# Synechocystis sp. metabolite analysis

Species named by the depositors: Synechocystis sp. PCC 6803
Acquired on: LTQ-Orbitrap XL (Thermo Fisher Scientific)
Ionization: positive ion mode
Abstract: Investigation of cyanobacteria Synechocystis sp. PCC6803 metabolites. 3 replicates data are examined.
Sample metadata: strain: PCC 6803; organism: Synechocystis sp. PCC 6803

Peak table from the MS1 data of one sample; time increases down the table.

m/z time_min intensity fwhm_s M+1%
880.452 35.45 4.3e4 154 -
1101.657 35.45 4.2e4 11 -
350.124 35.45 3.8e4 28 -
1088.683 35.45 3.6e4 39 -
1713.983 35.45 3.4e4 43 -
378.042 35.49 1.5e5 18 -
378.046 35.52 8.7e4 25 -
1196.922 35.52 7.4e4 78 -
609.252 35.52 6.5e4 16 -
809.409 35.52 3.2e4 13 -
376.050 35.56 4.6e4 25 -
1088.881 35.59 4.8e4 30 -
610.267 35.59 3.8e4 40 -
811.947 35.59 3.2e4 58 -
491.335 35.65 1.4e5 121 28
810.462 35.65 7.4e4 14 -
1114.211 35.65 3.4e4 43 -
664.639 35.65 3.3e4 69 106
1088.548 35.68 1.0e5 16 -
810.365 35.68 5.4e4 14 -
758.395 35.68 4.7e4 19 -
1290.636 35.68 4.0e4 30 -
810.511 35.68 4.0e4 40 77
564.626 35.68 4.0e4 27 -
605.318 35.68 3.8e4 40 -
810.302 35.72 3.4e4 60 95
986.473 35.79 5.7e4 49 -
1419.190 35.79 3.8e4 15 -
594.295 35.79 3.8e4 13 -
1121.534 35.79 3.4e4 31 -
810.974 35.83 4.8e4 45 56
554.926 35.83 4.3e4 11 -
1216.371 35.83 3.8e4 27 -
609.257 35.91 1.8e5 11 -
609.298 35.91 1.6e5 31 -
609.232 35.91 8.5e4 11 -
609.326 35.91 7.1e4 6 -
810.866 35.91 5.5e4 59 -
608.274 35.91 5.3e4 34 -
609.321 35.91 5.0e4 34 -
